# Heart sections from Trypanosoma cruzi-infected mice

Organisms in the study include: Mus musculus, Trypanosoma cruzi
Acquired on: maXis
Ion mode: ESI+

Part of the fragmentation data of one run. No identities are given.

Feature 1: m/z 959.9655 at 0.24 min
(173.130 13); (212.918 13); (238.954 12); (247.932 17); (282.962 16); (321.937 19);
(425.925 13); (469.927 11); (472.964 19); (492.855 17); (509.788 17); (565.967 24);
(574.243 16); (584.945 11); (593.785 13); (677.963 13); (735.842 11); (739.285 13);
(825.960 33); (923.021 12); (957.987 100); (959.962 71)

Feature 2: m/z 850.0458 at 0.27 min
(95.012 7); (182.972 3); (243.944 4); (245.935 10); (254.977 4); (317.935 4);
(319.935 4); (339.937 4); (411.936 3); (451.958 5); (471.968 3); (523.946 3);
(543.955 4); (563.972 8); (655.974 4); (675.976 17); (693.989 3); (695.994 3);
(808.002 100); (809.012 20); (810.012 4); (850.046 7)

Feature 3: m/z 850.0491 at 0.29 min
(95.012 5); (175.990 7); (183.951 4); (203.963 4); (234.968 5); (245.939 10);
(246.921 6); (247.932 4); (248.919 5); (263.951 7); (317.938 5); (319.934 9);
(359.934 4); (431.952 5); (451.961 6); (471.957 7); (543.954 5); (563.973 9);
(583.975 4); (675.980 19); (808.000 100); (808.995 13)

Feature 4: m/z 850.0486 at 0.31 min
(175.988 6); (232.921 4); (245.937 11); (246.919 7); (247.930 5); (248.921 4);
(256.964 3); (266.926 4); (299.924 8); (317.943 6); (319.940 4); (320.918 5);
(359.950 5); (451.955 4); (543.966 8); (563.968 9); (675.982 14); (693.988 4);
(808.003 100); (808.764 4); (809.006 21); (850.044 7)

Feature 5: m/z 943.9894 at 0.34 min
(191.093 11); (327.963 10); (370.998 9); (400.868 14); (459.802 10); (498.486 19);
(528.458 8); (530.042 15); (530.108 5); (570.981 12); (590.929 6); (605.276 9);
(614.754 11); (617.033 15); (677.959 12); (755.746 15); (824.146 9); (827.579 6);
(943.993 100)

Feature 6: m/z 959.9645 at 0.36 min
(185.946 11); (186.987 11); (335.904 15); (391.947 11); (409.977 15); (427.914 12);
(455.938 12); (456.910 14); (460.984 14); (467.940 13); (484.253 11); (517.340 11);
(537.763 13); (557.469 12); (559.926 11); (565.970 25); (602.926 12); (661.714 14);
(713.976 20); (915.929 11); (922.039 13); (957.990 100)

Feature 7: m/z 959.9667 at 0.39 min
(183.953 7); (216.962 8); (227.966 10); (245.942 8); (247.923 7); (249.930 13);
(257.910 7); (260.929 11); (268.935 12); (339.928 11); (345.944 8); (353.907 8);
(353.927 12); (357.928 13); (467.927 8); (601.721 10); (632.863 11); (676.310 8);
(716.949 9); (825.914 9); (922.020 10); (957.993 100)

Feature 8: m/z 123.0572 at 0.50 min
(78.035 6); (79.000 4); (80.052 83); (81.051 6); (81.072 6); (88.012 9);
(96.048 17); (97.011 4); (97.044 4); (99.009 4); (123.057 100)

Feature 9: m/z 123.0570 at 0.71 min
(78.996 4); (80.051 41); (95.051 5); (96.048 27); (97.007 5); (97.054 7);
(106.077 4); (115.010 4); (123.058 100)

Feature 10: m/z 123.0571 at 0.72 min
(78.037 11); (79.000 7); (80.052 97); (96.046 21); (123.057 100)

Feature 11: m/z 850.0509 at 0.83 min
(92.032 4); (175.992 6); (185.950 4); (232.922 6); (236.964 5); (243.940 4);
(245.940 10); (246.927 4); (248.920 4); (254.972 4); (299.934 4); (317.942 5);
(359.946 5); (431.952 5); (451.961 4); (543.958 4); (563.970 8); (675.978 12);
(808.000 100); (809.010 25); (810.015 4); (850.052 13)

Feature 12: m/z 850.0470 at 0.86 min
(175.992 6); (243.947 4); (245.939 13); (246.918 4); (248.919 4); (254.973 5);
(299.929 8); (340.950 4); (359.945 5); (431.940 5); (471.963 5); (523.958 5);
(543.963 4); (563.966 5); (583.960 4); (655.979 4); (675.982 12); (693.990 4);
(808.001 100); (809.003 21); (810.005 4); (850.052 7)

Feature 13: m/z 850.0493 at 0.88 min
(175.988 8); (210.926 4); (236.949 4); (243.943 7); (244.925 4); (245.936 14);
(248.924 4); (254.976 3); (299.926 4); (302.921 3); (337.947 7); (391.937 3);
(451.963 4); (543.964 6); (563.958 4); (583.974 5); (655.979 8); (675.986 15);
(693.999 3); (808.003 100); (809.009 19); (850.054 10)

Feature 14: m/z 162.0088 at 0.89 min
(84.961 100); (90.950 20); (97.010 11); (102.973 8); (105.036 34); (105.070 16);
(106.049 18); (107.950 11); (115.962 17); (119.085 14); (132.979 17); (133.105 9);
(136.955 21); (137.065 16); (137.954 17); (138.911 17); (138.993 9); (141.963 12);
(144.964 13); (154.966 17)

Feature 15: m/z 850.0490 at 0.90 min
(155.982 4); (175.988 5); (243.945 4); (245.938 14); (246.922 10); (247.933 6);
(248.919 5); (263.947 4); (264.941 4); (299.932 5); (317.940 5); (391.934 5);
(411.949 4); (523.962 4); (543.966 4); (655.979 4); (675.983 17); (676.983 5);
(695.985 4); (808.003 100); (809.001 21); (850.047 12)

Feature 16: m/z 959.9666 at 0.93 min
(95.012 6); (174.008 7); (256.942 6); (259.931 5); (264.929 7); (288.891 6);
(299.932 6); (319.931 13); (341.930 5); (355.921 6); (433.953 8); (434.925 6);
(487.938 5); (567.748 7); (581.898 6); (581.940 8); (668.807 6); (688.799 6);
(713.971 9); (825.969 10); (957.996 100); (959.966 21)

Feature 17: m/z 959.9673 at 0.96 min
(147.947 14); (247.934 15); (249.924 15); (280.915 16); (289.932 12); (321.929 23);
(335.907 23); (364.951 17); (451.935 13); (453.970 13); (485.230 12); (489.917 12);
(570.127 14); (675.151 13); (693.957 14); (700.960 14); (708.664 12); (713.962 24);
(805.958 14); (825.955 15); (922.043 15); (957.999 100)

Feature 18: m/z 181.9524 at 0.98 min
(74.954 14); (88.934 19); (89.941 13); (90.949 60); (91.056 19); (91.957 12);
(97.971 24); (100.945 13); (105.035 13); (108.962 58); (113.966 27); (115.986 14);
(118.945 25); (120.984 16); (125.110 12); (125.964 39); (131.976 100); (136.956 92);
(154.964 22); (159.975 32); (173.010 17); (177.985 19)

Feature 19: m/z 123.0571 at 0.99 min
(79.038 5); (80.052 57); (96.044 13); (105.045 10); (123.056 100)

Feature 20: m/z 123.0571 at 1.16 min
(78.037 7); (80.050 54); (96.045 15); (123.056 100)

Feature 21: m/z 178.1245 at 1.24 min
(84.964 12); (88.022 15); (89.932 12); (90.949 27); (91.058 100); (92.060 17);
(95.055 19); (96.935 12); (99.004 19); (106.054 15); (108.962 32); (114.974 33);
(117.078 14); (119.051 39); (120.986 15); (125.003 17); (125.968 11); (134.957 13);
(137.015 15); (149.011 17); (176.032 13); (178.123 43)

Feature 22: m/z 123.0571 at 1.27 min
(78.025 5); (80.052 59); (81.055 4); (81.076 6); (96.049 14); (108.058 5);
(123.057 100)

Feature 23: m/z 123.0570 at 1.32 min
(77.043 6); (78.035 4); (80.052 83); (84.961 5); (89.059 6); (96.044 23);
(97.007 5); (98.998 5); (123.058 100)

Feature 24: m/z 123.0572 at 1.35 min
(78.039 7); (80.053 58); (81.055 3); (96.046 15); (99.007 7); (123.058 100)

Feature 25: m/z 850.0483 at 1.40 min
(155.986 5); (183.952 3); (245.935 11); (254.973 7); (271.905 3); (299.930 6);
(319.934 6); (320.914 3); (359.952 6); (432.959 3); (451.966 5); (471.949 4);
(543.964 6); (563.978 5); (564.942 3); (655.977 3); (675.985 13); (693.980 5);
(808.005 100); (809.007 15); (809.999 4); (850.050 9)

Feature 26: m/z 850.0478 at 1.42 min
(90.016 5); (175.988 4); (203.956 4); (236.959 5); (245.937 17); (247.935 10);
(254.973 6); (299.930 7); (317.943 5); (339.950 4); (431.950 5); (451.953 5);
(503.950 5); (543.973 5); (563.963 8); (636.977 5); (655.971 9); (675.983 19);
(695.992 6); (808.001 100); (809.009 11); (850.053 18)

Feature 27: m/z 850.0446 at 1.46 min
(95.012 4); (175.988 6); (183.960 5); (232.926 9); (243.940 4); (245.940 13);
(248.921 9); (250.918 4); (267.943 4); (299.926 8); (319.937 6); (339.940 4);
(359.951 6); (431.947 5); (451.955 5); (563.965 6); (655.974 8); (675.989 22);
(693.982 7); (808.003 100); (809.003 14); (850.042 9)

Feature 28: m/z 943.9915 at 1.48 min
(148.942 8); (205.014 5); (365.115 10); (378.977 10); (396.456 6); (506.886 5);
(554.858 3); (559.113 10); (585.860 5); (613.340 6); (615.607 7); (796.594 2);
(864.726 5); (869.992 4); (894.452 3); (918.413 4); (943.986 100)

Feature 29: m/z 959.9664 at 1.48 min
(92.032 12); (175.990 12); (182.967 20); (248.965 12); (256.988 16); (351.903 13);
(355.916 22); (370.761 13); (393.882 12); (407.229 13); (415.824 14); (574.877 14);
(601.924 15); (667.627 12); (673.957 15); (680.997 12); (707.800 12); (713.962 19);
(825.950 23); (826.949 17); (957.990 100); (959.976 13)

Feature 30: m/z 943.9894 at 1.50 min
(353.798 9); (395.480 14); (427.807 8); (459.146 7); (462.738 7); (548.987 6);
(565.959 11); (584.443 8); (708.677 7); (725.062 6); (733.524 11); (740.743 7);
(741.157 6); (744.819 6); (848.541 9); (924.002 5); (943.987 100)

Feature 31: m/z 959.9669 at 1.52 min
(112.041 8); (125.996 8); (175.999 11); (245.938 9); (247.936 8); (272.945 9);
(327.913 8); (346.942 15); (357.790 8); (434.911 7); (447.924 7); (551.889 10);
(578.918 7); (585.791 8); (655.890 7); (685.948 10); (711.986 11); (806.958 8);
(825.976 31); (844.970 8); (930.452 10); (957.994 100)

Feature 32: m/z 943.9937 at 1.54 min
(328.116 9); (338.925 9); (431.951 7); (470.769 6); (470.851 6); (482.149 7);
(485.384 3); (580.425 10); (580.753 4); (588.053 6); (617.700 8); (762.653 4);
(943.994 100)

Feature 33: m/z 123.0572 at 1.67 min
(78.038 11); (79.043 10); (80.050 36); (81.033 7); (93.998 3); (95.064 3);
(96.048 15); (97.065 5); (105.074 5); (123.058 100)

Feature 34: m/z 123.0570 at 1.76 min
(80.050 75); (83.061 12); (96.047 13); (97.009 5); (123.056 100)

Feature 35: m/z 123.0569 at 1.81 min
(78.035 21); (80.053 47); (96.044 23); (97.012 7); (123.056 100)

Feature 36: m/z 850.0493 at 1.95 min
(173.993 4); (175.987 3); (183.957 6); (192.008 3); (243.946 4); (245.940 12);
(248.916 6); (266.931 6); (319.936 4); (359.941 7); (411.933 4); (451.964 7);
(471.970 3); (543.961 9); (563.977 4); (571.024 3); (583.971 7); (675.991 7);
(695.964 3); (808.003 100); (808.998 13); (850.052 8)

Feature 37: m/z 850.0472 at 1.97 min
(175.990 11); (234.964 8); (245.938 9); (246.933 4); (247.936 7); (254.974 7);
(319.930 9); (339.941 12); (411.944 6); (431.945 5); (523.955 5); (543.969 5);
(563.962 6); (635.987 5); (655.972 5); (675.978 27); (676.982 7); (695.985 6);
(808.000 100); (809.005 12); (810.003 5); (850.042 11)

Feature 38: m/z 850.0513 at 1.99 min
(92.032 4); (95.012 10); (212.920 4); (245.946 15); (254.973 4); (263.945 5);
(266.930 5); (319.932 4); (321.927 4); (328.973 5); (337.944 5); (359.948 3);
(431.945 5); (451.956 5); (563.976 7); (655.972 4); (675.982 13); (693.983 6);
(695.992 4); (808.002 100); (809.009 15); (850.046 9)

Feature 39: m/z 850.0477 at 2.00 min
(154.997 6); (192.010 8); (203.962 7); (212.912 6); (233.986 6); (234.972 7);
(236.962 6); (245.935 19); (246.923 6); (248.921 6); (299.922 6); (319.932 13);
(337.946 8); (359.940 11); (451.956 6); (460.987 7); (543.969 6); (675.973 20);
(676.993 7); (808.000 100); (809.007 13); (850.041 8)

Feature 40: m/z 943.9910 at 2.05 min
(343.175 14); (359.231 14); (378.068 14); (484.579 14); (484.711 5); (484.775 23);
(487.379 9); (574.958 8); (593.773 11); (631.274 9); (637.007 13); (648.548 21);
(715.702 10); (791.857 11); (838.492 10); (839.333 13); (890.440 12); (899.485 6);
(925.318 17); (943.990 100)

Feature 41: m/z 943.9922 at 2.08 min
(90.900 3); (229.173 7); (317.878 6); (330.945 10); (365.906 8); (418.859 6);
(464.967 11); (522.910 12); (530.767 8); (538.059 6); (550.711 5); (584.601 7);
(602.727 6); (652.401 4); (755.943 7); (793.691 6); (922.010 5); (926.040 5);
(943.999 100)

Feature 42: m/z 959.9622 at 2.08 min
(85.028 10); (134.995 10); (137.991 10); (247.930 9); (248.921 10); (256.984 12);
(268.928 11); (270.945 9); (291.937 10); (299.066 9); (321.928 9); (333.402 8);
(355.924 9); (357.910 16); (377.917 12); (466.801 10); (472.939 12); (489.943 10);
(514.740 12); (829.960 10); (957.997 100); (959.955 34)

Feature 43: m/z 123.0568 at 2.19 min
(77.035 9); (80.052 74); (83.063 5); (95.063 6); (96.047 13); (123.057 100)

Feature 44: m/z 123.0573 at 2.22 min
(80.053 64); (81.053 6); (88.032 7); (95.051 11); (95.064 7); (96.045 6);
(98.992 3); (105.046 6); (117.962 5); (123.057 100)

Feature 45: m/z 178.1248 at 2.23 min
(74.932 1); (90.936 1); (91.056 100); (92.063 3); (95.012 2); (95.052 1);
(107.954 1); (113.964 1); (116.064 1); (117.037 2); (117.068 1); (119.051 24);
(120.056 3); (124.024 1); (127.005 2); (133.968 1); (150.976 1); (155.933 1);
(170.093 1); (178.124 22)

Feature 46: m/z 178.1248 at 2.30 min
(79.059 6); (81.072 3); (91.057 100); (92.064 4); (93.023 6); (95.016 4);
(96.998 4); (102.050 4); (118.921 5); (119.051 35); (120.052 4); (125.034 7);
(125.954 4); (131.089 3); (133.020 4); (142.099 4); (148.086 3); (148.975 2);
(149.085 3); (178.125 18)

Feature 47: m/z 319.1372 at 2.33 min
(111.083 91); (125.061 57); (128.074 79); (129.075 57); (147.039 72); (147.073 57);
(157.103 62); (169.054 64); (173.044 66); (177.094 100); (187.000 62); (194.088 64);
(197.060 53); (197.088 66); (207.101 66); (226.058 60); (255.027 84); (261.133 74);
(263.121 55); (267.882 53); (300.200 81); (317.054 64)

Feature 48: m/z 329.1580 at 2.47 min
(81.071 29); (83.052 35); (85.041 18); (100.077 18); (111.082 23); (120.090 20);
(121.030 17); (123.079 31); (124.989 18); (127.034 22); (134.106 22); (138.066 23);
(150.975 17); (164.946 18); (167.039 20); (171.016 22); (183.070 49); (197.087 32);
(207.081 17); (247.001 17); (281.097 20); (329.159 100)

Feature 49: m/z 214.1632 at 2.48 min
(74.951 11); (75.026 11); (77.045 12); (79.023 100); (91.023 19); (93.039 11);
(95.018 36); (97.032 27); (100.113 15); (109.104 16); (111.083 24); (113.019 15);
(117.076 37); (123.077 12); (129.049 32); (144.086 13); (145.045 13); (155.110 12);
(173.135 27); (193.044 15); (197.084 11); (209.153 16)

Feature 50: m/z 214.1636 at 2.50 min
(77.045 11); (79.023 100); (80.030 7); (93.038 9); (95.018 20); (95.046 7);
(95.089 13); (97.031 10); (97.066 9); (103.063 11); (105.070 10); (109.106 12);
(117.074 20); (122.044 8); (123.120 8); (129.048 9); (133.112 14); (139.003 7);
(173.140 13); (195.107 9); (197.152 7); (214.162 15)

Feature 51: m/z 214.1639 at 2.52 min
(75.027 13); (77.010 27); (79.023 100); (80.029 14); (81.002 7); (81.027 8);
(91.057 7); (93.041 26); (94.044 8); (95.017 25); (99.044 8); (100.946 7);
(107.055 14); (120.979 8); (121.064 8); (123.081 8); (127.018 7); (129.050 8);
(151.112 8); (155.124 10); (172.089 8); (173.137 33)

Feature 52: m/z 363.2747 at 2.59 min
(91.055 4); (93.037 3); (107.087 5); (117.071 5); (121.014 9); (131.091 3);
(137.011 24); (149.024 4); (153.004 35); (155.021 29); (157.002 6); (171.016 100);
(172.014 11); (173.012 12); (177.093 4); (197.070 4); (230.055 4); (259.849 3);
(279.179 3); (292.123 4); (319.071 4); (363.275 6)

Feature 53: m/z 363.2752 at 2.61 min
(83.053 6); (93.039 6); (95.086 3); (109.103 3); (118.999 4); (121.016 4);
(122.018 4); (137.010 13); (137.096 3); (138.989 3); (153.006 6); (154.008 4);
(155.020 45); (156.017 4); (157.000 8); (171.016 100); (172.016 9); (173.013 5);
(175.044 3); (189.024 6); (251.150 7); (252.126 4)

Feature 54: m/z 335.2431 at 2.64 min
(79.022 9); (91.057 12); (93.036 9); (95.054 9); (109.105 19); (116.066 8);
(119.077 10); (123.078 9); (129.067 8); (137.007 10); (137.102 11); (138.990 11);
(155.023 43); (156.026 9); (156.112 9); (157.000 11); (171.013 100); (173.033 9);
(179.106 9); (184.075 26); (221.111 9); (317.172 9)

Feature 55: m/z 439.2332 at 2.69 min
(79.057 15); (80.950 12); (95.089 12); (97.069 17); (109.105 27); (111.047 31);
(137.137 13); (147.121 13); (157.082 15); (171.112 14); (211.105 15); (229.029 14);
(239.147 13); (267.124 19); (268.083 15); (268.122 16); (277.090 13); (297.181 17);
(307.123 13); (317.100 17); (437.241 22); (439.237 100)

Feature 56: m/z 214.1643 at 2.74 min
(75.028 20); (77.007 19); (77.045 6); (78.886 5); (79.023 100); (80.022 10);
(81.072 5); (93.043 7); (95.019 20); (95.087 4); (97.033 10); (97.049 6);
(105.044 5); (113.034 4); (117.056 5); (117.075 25); (134.975 5); (155.130 11);
(173.138 5); (189.136 4); (191.148 11); (214.165 5)

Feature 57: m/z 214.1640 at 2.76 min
(75.028 6); (76.987 4); (77.005 9); (79.024 100); (79.055 5); (81.002 14);
(81.073 8); (94.065 4); (95.017 36); (96.019 5); (97.036 20); (100.082 4);
(112.062 5); (113.028 7); (115.048 5); (117.076 30); (121.103 4); (135.084 8);
(155.126 7); (173.141 9); (191.147 31); (214.163 9)

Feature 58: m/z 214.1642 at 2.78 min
(75.028 9); (77.027 3); (77.044 11); (79.023 100); (91.056 4); (93.039 12);
(95.018 16); (95.054 4); (96.092 3); (97.031 11); (97.048 6); (99.064 5);
(101.043 7); (114.030 4); (117.075 11); (129.051 4); (131.086 5); (153.109 5);
(155.129 11); (173.137 6); (191.152 14); (205.101 4)

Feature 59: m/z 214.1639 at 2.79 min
(75.026 8); (77.007 8); (77.042 4); (79.023 100); (80.023 10); (81.000 5);
(93.038 10); (95.019 13); (97.000 2); (97.035 11); (99.066 6); (100.072 3);
(106.085 2); (113.028 2); (116.110 3); (117.075 9); (118.918 2); (147.098 3);
(149.108 3); (155.127 4); (173.140 3); (191.150 6)

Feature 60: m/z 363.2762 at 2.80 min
(75.028 3); (93.038 6); (121.014 5); (125.093 2); (137.011 12); (138.011 3);
(138.990 4); (139.026 4); (153.005 10); (154.987 2); (155.021 42); (156.021 6);
(157.000 10); (171.016 100); (172.015 7); (172.996 5); (173.017 5); (189.026 3);
(249.136 2); (251.149 4); (267.142 2); (363.275 7)

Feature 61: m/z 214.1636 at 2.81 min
(75.028 22); (77.009 7); (79.023 100); (80.023 6); (81.074 4); (90.046 4);
(93.041 13); (95.016 10); (97.034 19); (100.070 4); (101.949 5); (107.049 4);
(111.051 4); (113.028 7); (117.073 11); (125.070 6); (129.049 4); (171.131 5);
(173.136 7); (189.132 4); (191.152 10); (195.062 7)

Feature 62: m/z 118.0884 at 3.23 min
(94.946 12); (101.117 12); (104.942 6); (112.957 6); (116.057 4); (118.087 100)

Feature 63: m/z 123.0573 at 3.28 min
(78.036 25); (80.053 67); (96.045 6); (105.072 8); (123.057 100)
